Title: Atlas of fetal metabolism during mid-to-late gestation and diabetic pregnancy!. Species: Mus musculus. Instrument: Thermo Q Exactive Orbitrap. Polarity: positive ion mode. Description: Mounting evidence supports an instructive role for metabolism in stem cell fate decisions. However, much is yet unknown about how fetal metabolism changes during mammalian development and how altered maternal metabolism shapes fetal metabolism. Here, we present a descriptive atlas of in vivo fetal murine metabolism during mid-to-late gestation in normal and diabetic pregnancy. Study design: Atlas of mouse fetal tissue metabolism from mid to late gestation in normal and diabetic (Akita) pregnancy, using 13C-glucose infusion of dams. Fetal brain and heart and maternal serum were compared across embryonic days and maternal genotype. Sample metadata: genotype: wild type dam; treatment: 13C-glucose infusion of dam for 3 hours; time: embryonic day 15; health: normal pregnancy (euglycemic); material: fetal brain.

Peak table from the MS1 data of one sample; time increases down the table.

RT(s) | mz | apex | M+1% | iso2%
224 | 446.0689 | 1.4e4 | - | -
227 | 220.1444 | 1.2e5 | 20 | -
227 | 333.1760 | 1.0e5 | - | -
227 | 228.2681 | 4.8e4 | - | -
227 | 195.0963 | 4.7e4 | - | -
227 | 146.1174 | 3.6e4 | - | -
227 | 220.0705 | 3.2e4 | - | -
227 | 126.0219 | 2.9e4 | - | -
227 | 114.0604 | 2.3e4 | - | -
227 | 347.1486 | 1.3e4 | - | -
227 | 252.0894 | 9.9e3 | - | -
230 | 144.0653 | 1.5e5 | - | -
230 | 325.1530 | 8.0e4 | - | -
230 | 114.0339 | 7.2e4 | - | -
230 | 115.0633 | 5.1e4 | - | -
230 | 114.0794 | 5.1e4 | - | -
230 | 152.0374 | 4.5e4 | - | -
230 | 186.0757 | 3.9e4 | - | -
230 | 218.1021 | 3.7e4 | - | -
230 | 103.0540 | 3.7e4 | - | -
230 | 210.1335 | 3.6e4 | - | -
230 | 352.1229 | 2.8e4 | - | -
230 | 128.0706 | 2.8e4 | - | -
230 | 136.0481 | 2.7e4 | - | -
230 | 212.1156 | 2.6e4 | - | -
230 | 489.1692 | 2.0e4 | - | -
230 | 208.0636 | 1.9e4 | - | -
230 | 132.0257 | 1.4e4 | - | -
230 | 156.0652 | 1.4e4 | - | -
230 | 255.1444 | 1.4e4 | - | -
230 | 171.0992 | 1.4e4 | - | -
230 | 118.0524 | 1.2e4 | - | -
233 | 212.0137 | 1.2e5 | - | -
233 | 149.0594 | 7.6e4 | - | -
233 | 212.1037 | 6.8e4 | - | -
233 | 166.0998 | 5.7e4 | - | -
233 | 152.0565 | 3.6e4 | - | -
233 | 149.0805 | 3.2e4 | - | -
233 | 180.0324 | 3.1e4 | - | -
233 | 212.1365 | 3.1e4 | - | -
233 | 115.0866 | 2.8e4 | - | -
233 | 166.0536 | 2.8e4 | - | -
233 | 212.0511 | 2.6e4 | - | -
233 | 332.1846 | 2.2e4 | - | -
233 | 302.3044 | 1.9e4 | - | -
233 | 262.1924 | 1.9e4 | - | -
233 | 262.1431 | 1.6e4 | - | -
233 | 147.1013 | 1.5e4 | - | -
233 | 113.0599 | 1.5e4 | - | -
236 | 166.1148 | 9.8e4 | - | -
236 | 166.0560 | 8.3e4 | - | -
236 | 413.1227 | 7.3e4 | 26 | -
236 | 141.0656 | 6.3e4 | - | -
236 | 120.0457 | 5.1e4 | - | -
236 | 355.0922 | 3.9e4 | - | -
236 | 253.0927 | 3.1e4 | - | -
236 | 410.1731 | 2.5e4 | - | -
236 | 237.0863 | 2.4e4 | - | -
236 | 383.1801 | 2.0e4 | - | -
236 | 138.0547 | 1.8e4 | - | -
236 | 118.0686 | 1.7e4 | - | -
236 | 423.0830 | 1.7e4 | - | -
236 | 114.0817 | 1.6e4 | - | -
236 | 231.1430 | 1.6e4 | - | -
236 | 225.1343 | 1.5e4 | - | -
236 | 331.0012 | 1.1e4 | - | -
240 | 167.0833 | 1.9e5 | - | -
240 | 404.2169 | 1.8e5 | 23 | 9
240 | 228.2317 | 1.7e5 | - | -
240 | 188.0678 | 1.6e5 | - | -
240 | 229.1541 | 1.2e5 | 14 | -
240 | 149.0595 | 1.2e5 | - | -
240 | 103.0545 | 1.2e5 | 13 | -
240 | 212.0842 | 1.1e5 | - | -
240 | 131.0491 | 9.6e4 | - | -
240 | 118.0652 | 7.9e4 | - | -
240 | 190.0860 | 7.8e4 | - | -
240 | 210.0499 | 7.8e4 | - | -
240 | 207.1127 | 6.1e4 | - | -
240 | 215.0939 | 5.8e4 | - | -
240 | 336.1910 | 5.1e4 | - | -
240 | 326.1448 | 4.4e4 | - | -
240 | 333.1104 | 4.3e4 | - | -
240 | 212.1082 | 4.2e4 | - | -
240 | 114.0980 | 4.2e4 | - | -
240 | 107.0493 | 3.8e4 | - | -
240 | 91.0540 | 2.8e4 | - | -
240 | 227.1245 | 2.7e4 | - | -
240 | 478.2534 | 2.5e4 | - | -
240 | 357.1646 | 2.1e4 | - | -
240 | 437.1685 | 2.0e4 | - | -
240 | 394.1880 | 1.9e4 | - | -
240 | 278.1864 | 1.9e4 | - | -
240 | 300.1196 | 1.7e4 | - | -
240 | 526.2166 | 1.7e4 | - | -
240 | 297.1438 | 1.7e4 | - | -
240 | 339.1401 | 1.7e4 | - | -
240 | 159.0762 | 1.6e4 | - | -
240 | 168.1225 | 1.4e4 | - | -
240 | 310.1749 | 1.0e4 | - | -
243 | 212.0112 | 1.1e5 | - | -
243 | 212.1742 | 9.2e4 | - | -
243 | 166.1019 | 7.4e4 | - | -
243 | 120.0949 | 4.8e4 | - | -
243 | 472.1806 | 4.6e4 | - | -
243 | 120.0772 | 3.6e4 | - | -
243 | 174.0756 | 3.5e4 | - | -
243 | 548.2951 | 3.3e4 | - | -
243 | 330.0588 | 3.0e4 | - | -
243 | 148.1331 | 2.5e4 | - | -
243 | 120.0678 | 2.4e4 | - | -
243 | 248.0635 | 1.9e4 | - | -
243 | 374.1046 | 1.8e4 | - | -
243 | 415.2103 | 1.5e4 | - | -
243 | 254.1226 | 1.4e4 | - | -
246 | 245.0762 | 1.1e5 | - | -
246 | 120.0656 | 8.2e4 | - | -
246 | 181.0524 | 7.2e4 | - | -
246 | 242.1573 | 4.6e4 | - | -
246 | 244.0629 | 3.3e4 | - | -
246 | 154.9900 | 3.2e4 | - | -
246 | 193.1333 | 2.8e4 | - | -
246 | 269.1489 | 2.4e4 | - | -
246 | 329.0833 | 2.4e4 | - | -
246 | 180.1016 | 2.0e4 | - | -
246 | 150.0759 | 1.8e4 | - | -
246 | 449.0083 | 1.8e4 | - | -
246 | 169.1333 | 1.7e4 | - | -
246 | 174.1274 | 1.5e4 | - | -
246 | 393.2007 | 1.5e4 | - | -
249 | 212.1052 | 1.0e5 | - | -
249 | 478.1455 | 8.7e4 | 27 | -
249 | 184.1175 | 8.6e4 | - | -
249 | 113.0347 | 7.7e4 | - | -
249 | 252.1243 | 6.3e4 | - | -
249 | 227.1384 | 4.9e4 | - | -
249 | 302.1588 | 4.3e4 | - | -
249 | 212.0746 | 3.4e4 | - | -
249 | 267.0580 | 3.2e4 | - | -
249 | 454.1186 | 2.8e4 | - | -
249 | 229.2351 | 2.8e4 | - | -
249 | 212.1178 | 2.5e4 | - | -
249 | 247.0918 | 2.5e4 | - | -
249 | 362.0847 | 2.0e4 | - | -
249 | 133.0792 | 2.0e4 | - | -
249 | 332.1445 | 1.5e4 | - | -
252 | 119.0703 | 9.3e4 | - | -
252 | 212.0633 | 9.2e4 | - | -
252 | 258.0804 | 7.5e4 | - | -
252 | 189.0729 | 4.8e4 | - | -
252 | 159.0623 | 3.6e4 | - | -
252 | 255.1340 | 2.8e4 | - | -
252 | 380.1902 | 2.5e4 | - | -
252 | 281.1393 | 2.5e4 | - | -
252 | 101.0600 | 2.1e4 | - | -
252 | 269.0736 | 2.1e4 | - | -
252 | 158.0962 | 1.8e4 | - | -
252 | 201.1231 | 1.7e4 | - | -
252 | 257.0841 | 1.5e4 | - | -
256 | 200.2370 | 1.2e5 | 15 | -
256 | 212.1298 | 1.0e5 | - | -
256 | 148.0964 | 9.2e4 | - | -
256 | 137.0390 | 7.7e4 | - | -
256 | 250.1042 | 7.0e4 | - | -
256 | 231.1074 | 5.7e4 | - | -
256 | 254.1396 | 3.7e4 | - | -
256 | 200.1278 | 3.4e4 | - | -
256 | 194.0478 | 2.4e4 | - | -
256 | 146.0445 | 2.1e4 | - | -
256 | 232.1287 | 2.1e4 | - | -
256 | 164.0372 | 1.8e4 | - | -
256 | 251.1278 | 1.7e4 | - | -
259 | 132.0604 | 1.8e5 | - | -
259 | 137.0873 | 1.1e5 | - | -
259 | 137.0022 | 1.1e5 | - | -
259 | 158.0810 | 6.3e4 | - | -
259 | 154.0721 | 6.3e4 | - | -
259 | 137.0500 | 5.0e4 | - | -
259 | 362.1196 | 4.0e4 | - | -
259 | 601.3324 | 3.6e4 | - | -
259 | 137.0526 | 3.0e4 | - | -
259 | 253.1285 | 2.5e4 | - | -
259 | 172.1096 | 1.7e4 | - | -
259 | 384.1751 | 1.6e4 | - | -
259 | 104.0824 | 1.4e4 | - | -
262 | 138.0427 | 2.0e5 | - | -
262 | 212.1271 | 1.2e5 | - | -
262 | 268.1745 | 6.0e4 | - | -
262 | 118.0500 | 5.3e4 | - | -
262 | 129.1024 | 4.1e4 | - | -
262 | 144.1202 | 3.6e4 | - | -
262 | 350.1434 | 3.5e4 | - | -
262 | 298.1848 | 2.8e4 | - | -
262 | 438.1950 | 2.3e4 | - | -
262 | 316.0858 | 2.0e4 | - | -
265 | 132.0976 | 2.1e5 | - | -
265 | 212.1117 | 1.6e5 | - | -
265 | 137.0274 | 1.5e5 | - | -
265 | 137.0038 | 1.3e5 | - | -
265 | 132.0941 | 1.2e5 | - | -
265 | 137.0887 | 1.0e5 | - | -
265 | 307.1504 | 9.4e4 | - | -
265 | 326.1802 | 8.1e4 | - | -
265 | 137.0511 | 8.0e4 | - | -
265 | 205.1194 | 6.6e4 | - | -
265 | 168.0765 | 6.1e4 | - | -
265 | 269.1367 | 5.7e4 | - | -
265 | 137.0357 | 3.7e4 | - | -
265 | 144.0560 | 3.7e4 | - | -
265 | 324.1280 | 3.4e4 | - | -
265 | 176.0655 | 3.1e4 | - | -
265 | 233.1128 | 2.8e4 | - | -
265 | 409.0671 | 2.7e4 | - | -
265 | 137.0228 | 2.6e4 | - | -
265 | 200.0539 | 2.5e4 | - | -
265 | 372.1481 | 2.1e4 | - | -
265 | 86.0881 | 1.9e4 | - | -
265 | 215.1024 | 1.8e4 | - | -
265 | 395.0852 | 1.7e4 | - | -
268 | 222.1071 | 2.0e5 | 18 | 16
268 | 345.1295 | 1.7e5 | 15 | -
268 | 165.0859 | 1.4e5 | - | -
268 | 192.0651 | 1.3e5 | - | -
268 | 85.0281 | 1.3e5 | - | -
268 | 231.0735 | 1.1e5 | - | -
268 | 273.0835 | 1.1e5 | - | -
268 | 186.0870 | 1.1e5 | - | -
268 | 350.1909 | 9.9e4 | 33 | -
268 | 198.0870 | 8.7e4 | - | -
268 | 206.0957 | 8.4e4 | - | -
268 | 137.0645 | 8.2e4 | - | -
268 | 241.1118 | 7.6e4 | - | -
268 | 116.0707 | 6.9e4 | - | -
268 | 420.1785 | 5.7e4 | - | -
268 | 205.0929 | 5.5e4 | - | -
268 | 321.0411 | 4.6e4 | - | -
268 | 136.0754 | 4.5e4 | - | -
268 | 175.9985 | 4.3e4 | - | -
268 | 161.0918 | 4.2e4 | - | -
268 | 258.0941 | 3.9e4 | - | -
268 | 267.1331 | 3.7e4 | - | -
268 | 285.1106 | 3.6e4 | - | -
268 | 197.1128 | 3.6e4 | - | -
268 | 352.1976 | 3.4e4 | - | -
268 | 210.0787 | 3.2e4 | - | -
268 | 152.0704 | 2.6e4 | - | -
268 | 256.0961 | 2.5e4 | - | -
268 | 373.1624 | 2.5e4 | - | -
268 | 430.1533 | 2.2e4 | - | -
268 | 173.0919 | 1.7e4 | - | -
268 | 183.1012 | 1.2e4 | - | -
272 | 130.0498 | 1.9e5 | 15 | -
272 | 241.0789 | 1.2e5 | 27 | 25
272 | 132.1084 | 1.1e5 | - | -
272 | 145.0493 | 9.5e4 | - | -
272 | 132.1119 | 8.8e4 | - | -
272 | 197.0778 | 8.4e4 | - | -
272 | 204.1383 | 8.0e4 | - | -
272 | 307.0927 | 6.0e4 | - | -
272 | 299.1174 | 5.7e4 | - | -
272 | 364.1354 | 4.9e4 | - | -
272 | 300.1202 | 4.7e4 | - | -
272 | 416.2047 | 4.3e4 | - | -
272 | 353.2012 | 4.1e4 | - | -
272 | 413.1400 | 4.1e4 | - | -
272 | 144.1472 | 3.6e4 | - | -
272 | 268.1889 | 3.3e4 | - | -
272 | 162.0980 | 2.4e4 | - | -
272 | 74.0970 | 1.8e4 | - | -
275 | 295.0654 | 2.0e5 | 18 | -
275 | 204.1355 | 1.5e5 | - | -
275 | 204.0821 | 1.3e5 | - | -
275 | 200.1756 | 1.2e5 | - | -
275 | 132.0808 | 1.2e5 | - | -
275 | 206.1393 | 1.0e5 | - | -
275 | 76.0762 | 9.2e4 | - | -
275 | 187.1074 | 9.1e4 | - | -
275 | 190.0821 | 6.2e4 | - | -
275 | 244.0890 | 5.2e4 | - | -
275 | 205.0460 | 4.6e4 | - | -
275 | 100.1113 | 4.3e4 | - | -
275 | 387.0851 | 3.9e4 | - | -
275 | 206.0883 | 3.8e4 | - | -
275 | 263.1958 | 3.6e4 | - | -
275 | 121.1068 | 3.4e4 | - | -
275 | 311.0388 | 2.7e4 | - | -
275 | 377.1168 | 2.5e4 | - | -
275 | 302.2066 | 1.8e4 | - | -
278 | 102.0664 | 1.0e5 | - | -
278 | 173.1281 | 6.4e4 | - | -
278 | 514.3107 | 5.6e4 | - | -
278 | 197.9805 | 3.2e4 | - | -
278 | 257.0527 | 2.9e4 | - | -
281 | 205.1209 | 1.9e5 | - | -
281 | 85.0282 | 1.7e5 | - | -
281 | 204.1097 | 1.5e5 | - | -
281 | 204.1023 | 1.2e5 | - | -
281 | 204.1413 | 1.2e5 | - | -
281 | 186.1122 | 1.1e5 | - | -
281 | 204.1068 | 9.1e4 | - | -
281 | 132.0900 | 7.1e4 | - | -
281 | 121.0364 | 5.2e4 | - | -
281 | 122.0691 | 5.0e4 | - | -
281 | 132.0568 | 3.6e4 | - | -
281 | 399.0178 | 3.6e4 | - | -
281 | 121.0575 | 3.5e4 | - | -
281 | 102.0908 | 3.2e4 | - | -
281 | 184.0585 | 3.0e4 | - | -
281 | 392.1469 | 2.5e4 | - | -
281 | 444.2690 | 2.5e4 | - | -
281 | 86.0756 | 1.8e4 | - | -
284 | 204.1614 | 1.5e5 | - | -
284 | 320.1807 | 1.1e5 | - | -
284 | 204.1462 | 9.9e4 | - | -
284 | 133.1078 | 8.8e4 | - | -
284 | 132.1147 | 7.5e4 | - | -
284 | 202.1184 | 6.8e4 | - | -
284 | 322.1599 | 3.3e4 | - | -
284 | 121.1078 | 3.1e4 | - | -
284 | 133.0888 | 2.7e4 | - | -
284 | 325.1781 | 2.3e4 | - | -
284 | 327.1651 | 2.3e4 | - | -
284 | 91.2862 | 2.2e4 | - | -
287 | 204.1508 | 1.9e5 | 19 | 16
287 | 211.0685 | 1.5e5 | - | -
287 | 118.0681 | 1.5e5 | - | -
287 | 150.0508 | 1.1e5 | - | -
287 | 206.1634 | 8.8e4 | - | -
287 | 209.0683 | 5.2e4 | - | -
287 | 179.0634 | 3.3e4 | - | -
287 | 155.0447 | 3.0e4 | - | -
287 | 106.0864 | 2.7e4 | - | -
287 | 171.1085 | 2.4e4 | - | -
287 | 118.1935 | 2.0e4 | - | -
290 | 150.0644 | 2.0e5 | - | -
290 | 204.0867 | 1.5e5 | - | -
290 | 193.0944 | 1.3e5 | - | -
290 | 118.0931 | 1.2e5 | - | -
290 | 150.0351 | 1.0e5 | 18 | -
290 | 164.0915 | 8.0e4 | - | -
290 | 217.1177 | 7.1e4 | - | -
290 | 338.1370 | 7.0e4 | - | -
290 | 150.0325 | 6.2e4 | - | -
290 | 321.2011 | 4.5e4 | - | -
290 | 292.1492 | 3.6e4 | - | -
290 | 206.1089 | 3.3e4 | - | -
290 | 250.0916 | 3.3e4 | - | -
290 | 288.1909 | 3.2e4 | - | -
290 | 191.1023 | 2.9e4 | - | -
290 | 124.0968 | 2.2e4 | - | -
293 | 341.1346 | 1.4e5 | - | -
293 | 307.0431 | 1.2e5 | - | -
293 | 252.1620 | 7.4e4 | - | -
293 | 388.1886 | 7.0e4 | - | -
293 | 176.1391 | 5.2e4 | - | -
293 | 102.0552 | 5.0e4 | - | -
293 | 320.1628 | 3.6e4 | - | -
293 | 214.1261 | 3.2e4 | - | -
293 | 166.0528 | 2.7e4 | - | -
293 | 235.1172 | 2.6e4 | - | -
296 | 204.0428 | 1.8e5 | - | -
296 | 118.0920 | 1.8e5 | - | -
296 | 418.1379 | 1.2e5 | 25 | -
296 | 235.1646 | 1.2e5 | - | -
296 | 118.0969 | 1.1e5 | - | -
296 | 400.1815 | 8.0e4 | - | -
296 | 151.0550 | 7.7e4 | - | -
296 | 172.0600 | 3.5e4 | - | -
296 | 201.1958 | 2.9e4 | - | -
296 | 133.0151 | 2.2e4 | - | -
299 | 150.0766 | 2.0e5 | - | -
299 | 243.0525 | 1.8e5 | - | -
299 | 118.1033 | 1.7e5 | - | -
299 | 119.0161 | 1.1e5 | - | -
299 | 136.0424 | 1.1e5 | - | -
299 | 205.1741 | 7.9e4 | - | -
299 | 176.1279 | 6.5e4 | - | -
299 | 150.0837 | 6.3e4 | - | -
299 | 375.2016 | 5.9e4 | - | -
299 | 354.1469 | 5.9e4 | - | -
299 | 227.0634 | 5.7e4 | - | -
299 | 204.1649 | 5.0e4 | - | -
299 | 249.0604 | 3.8e4 | - | -
299 | 278.6121 | 2.8e4 | - | -
299 | 188.1384 | 2.7e4 | - | -
299 | 310.1750 | 2.6e4 | - | -
299 | 236.1123 | 2.3e4 | - | -
303 | 118.1049 | 1.9e5 | - | -
303 | 144.0805 | 1.3e5 | - | -
303 | 212.1265 | 8.6e4 | - | -
303 | 205.0640 | 8.0e4 | - | -
303 | 205.0866 | 6.9e4 | - | -
303 | 372.1500 | 6.8e4 | - | -
303 | 205.1053 | 4.5e4 | - | -
303 | 308.1595 | 4.5e4 | - | -
303 | 393.1759 | 2.7e4 | - | -
303 | 129.0658 | 2.2e4 | - | -
303 | 74.0236 | 2.0e4 | - | -
306 | 146.0598 | 2.1e5 | - | -
306 | 213.1228 | 2.0e5 | - | -
